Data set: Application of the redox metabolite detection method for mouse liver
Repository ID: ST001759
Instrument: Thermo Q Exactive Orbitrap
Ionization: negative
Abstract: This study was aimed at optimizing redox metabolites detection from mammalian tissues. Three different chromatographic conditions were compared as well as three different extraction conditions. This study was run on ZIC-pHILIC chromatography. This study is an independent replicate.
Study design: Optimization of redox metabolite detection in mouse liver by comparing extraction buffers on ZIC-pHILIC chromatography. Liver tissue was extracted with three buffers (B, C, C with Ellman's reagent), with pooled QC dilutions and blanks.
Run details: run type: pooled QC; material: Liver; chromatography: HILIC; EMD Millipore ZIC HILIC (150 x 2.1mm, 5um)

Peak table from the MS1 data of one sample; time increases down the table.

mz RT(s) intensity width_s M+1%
183.139 657 1.6e4 15 -
630.996 657 1.6e4 13 -
173.118 657 1.6e4 28 -
587.031 659 6.8e4 13 -
241.012 659 4.4e4 12 -
158.944 659 4.3e4 68 -
609.013 659 4.0e4 12 20
505.989 659 3.6e4 12 -
152.927 659 3.3e4 37 -
118.952 659 3.1e4 64 -
325.520 659 2.2e4 9 -
212.075 659 2.1e4 20 -
353.201 659 2.1e4 13 -
346.846 659 2.0e4 13 -
527.957 659 1.7e4 7 -
192.920 661 4.2e4 68 -
144.976 661 2.4e4 154 -
197.958 661 2.0e4 13 -
158.976 661 1.6e4 15 -
179.989 663 2.4e4 92 -
140.035 663 2.2e4 79 -
211.134 663 2.1e4 33 -
182.956 663 1.9e4 15 -
159.103 663 1.9e4 18 -
263.475 663 1.8e4 18 -
235.905 663 1.7e4 7 -
109.030 663 1.5e4 9 -
153.092 665 2.5e4 107 -
109.041 665 2.4e4 46 -
165.997 665 2.3e4 20 -
168.949 665 2.0e4 11 -
125.097 665 2.0e4 33 -
119.035 665 1.6e4 28 -
180.522 668 3.6e4 11 -
313.931 668 3.4e4 24 -
223.077 668 2.7e4 6 -
167.038 668 2.2e4 20 -
336.899 668 2.0e4 13 -
123.045 668 1.9e4 39 -
119.050 668 1.6e4 39 -
406.015 669 4.6e4 10 -
384.033 670 8.5e4 13 -
312.914 670 3.1e4 18 -
310.902 670 2.5e4 9 -
136.962 670 2.1e4 39 -
145.087 670 1.7e4 46 -
80.012 670 1.5e4 18 -
173.958 672 7.0e4 105 -
363.055 672 4.5e4 12 20
558.066 672 3.9e4 26 -
141.020 672 2.2e4 20 -
199.001 672 2.2e4 15 -
312.902 672 1.9e4 13 -
239.202 672 1.7e4 14 -
181.992 672 1.6e4 15 -
107.934 672 1.6e4 11 -
224.028 672 1.5e4 12 -
742.071 674 6.2e4 13 34
309.507 674 4.6e4 9 -
107.050 674 3.7e4 48 -
93.019 674 3.4e4 31 -
133.066 674 2.1e4 64 -
157.051 674 2.1e4 42 -
163.113 674 2.1e4 53 -
173.118 674 1.7e4 18 -
372.067 674 1.5e4 9 -
297.244 674 1.5e4 18 -
212.955 676 3.6e4 13 -
160.962 676 2.4e4 11 -
108.046 676 1.7e4 9 -
306.986 679 4.5e4 5 -
425.081 679 3.2e4 10 -
257.982 679 2.4e4 14 -
350.870 679 2.2e4 10 -
119.050 679 1.8e4 24 -
296.937 679 1.5e4 14 -
96.977 681 8.2e4 9 -
298.047 681 3.2e4 9 -
141.056 681 2.9e4 44 -
188.955 681 2.6e4 42 -
126.020 681 2.0e4 11 -
168.013 681 1.8e4 59 -
77.970 681 1.8e4 18 -
150.938 681 1.7e4 13 -
152.989 683 3.2e4 26 -
123.056 683 2.7e4 48 -
127.040 683 2.6e4 79 -
158.976 683 1.8e4 33 -
211.145 683 1.8e4 11 -
167.038 685 3.0e4 9 -
535.084 685 2.6e4 16 50
264.908 685 2.6e4 31 -
134.961 685 1.9e4 15 -
221.118 685 1.7e4 18 -
221.182 687 3.2e4 8 -
276.932 687 3.0e4 18 -
199.134 687 2.7e4 70 -
665.217 687 2.2e4 14 -
125.061 687 2.1e4 35 -
125.097 687 2.1e4 64 -
255.901 687 2.0e4 15 -
187.061 687 2.0e4 44 -
103.999 687 2.0e4 28 -
196.011 687 1.9e4 20 -
162.093 687 1.9e4 28 -
169.098 687 1.9e4 42 -
166.015 687 1.9e4 26 -
350.870 687 1.9e4 24 -
170.082 687 1.5e4 11 -
96.977 690 7.7e4 11 -
288.887 690 2.5e4 34 -
146.966 690 2.3e4 35 -
135.945 690 2.2e4 61 -
164.940 690 1.8e4 28 -
320.896 692 4.0e4 26 -
310.878 692 3.4e4 17 -
92.025 692 3.2e4 215 -
280.873 692 2.5e4 57 -
211.134 692 2.2e4 11 -
434.844 692 2.1e4 30 -
201.113 692 2.1e4 68 -
310.902 692 1.9e4 7 -
262.153 692 1.7e4 13 -
291.160 692 1.5e4 9 -
197.118 694 1.6e4 9 -
306.985 695 3.2e4 4 -
268.924 695 1.6e4 5 -
352.895 696 2.2e4 14 -
236.174 696 1.9e4 24 -
126.020 696 1.7e4 13 -
212.075 696 1.6e4 39 -
227.129 698 1.9e4 31 -
354.879 698 1.8e4 9 -
294.912 698 1.5e4 6 -
216.935 698 1.5e4 18 -
96.977 700 8.1e4 11 -
88.988 700 3.8e4 20 -
210.972 700 2.4e4 11 -
294.135 700 2.2e4 7 -
213.150 700 1.8e4 15 -
172.917 700 1.7e4 53 -
336.870 700 1.6e4 15 51
254.982 702 3.8e4 20 -
288.950 702 1.9e4 14 -
149.061 703 2.5e4 22 -
195.051 703 2.2e4 13 -
235.954 705 1.9e4 14 -
165.997 705 1.8e4 22 -
163.077 705 1.7e4 57 -
306.066 707 3.9e4 11 -
667.066 707 2.6e4 14 46
112.040 707 2.5e4 53 -
142.051 707 2.4e4 72 -
333.029 707 2.2e4 5 -
130.051 707 1.7e4 35 -
326.043 707 1.5e4 12 -
689.050 707 1.5e4 7 -
305.571 708 8.0e4 13 -
677.095 709 6.4e4 14 31
671.078 709 3.8e4 11 43
155.000 709 3.4e4 15 -
699.077 709 2.3e4 15 -
409.998 709 2.1e4 13 -
257.925 709 1.8e4 14 -
139.077 709 1.7e4 55 -
324.854 709 1.5e4 15 -
351.057 710 1.8e4 13 -
649.095 711 3.6e4 12 32
693.061 711 2.9e4 14 -
152.918 711 2.7e4 13 -
167.038 711 2.5e4 22 -
96.009 711 2.4e4 105 -
192.103 711 2.1e4 42 -
223.134 711 2.0e4 8 -
669.063 711 2.0e4 9 -
123.056 711 1.9e4 11 -
251.165 711 1.6e4 22 -
158.935 714 6.0e4 22 -
93.019 714 3.8e4 22 -
258.882 714 2.4e4 17 -
236.174 714 1.9e4 8 -
464.991 714 1.6e4 18 -
364.847 714 1.5e4 4 -
224.907 716 4.7e4 22 -
275.017 716 1.7e4 9 -
239.202 716 1.6e4 7 -
306.985 717 2.8e4 11 -
264.899 717 1.9e4 31 -
96.977 718 6.8e4 13 -
96.985 718 2.6e4 31 -
80.012 718 1.6e4 24 -
266.151 718 1.5e4 14 -
105.056 720 2.7e4 55 -
220.936 722 3.5e4 11 -
197.097 722 2.2e4 13 -
183.968 722 2.2e4 61 -
265.164 722 2.2e4 9 -
188.955 722 2.0e4 26 -
141.056 722 2.0e4 44 -
235.943 722 1.8e4 24 -
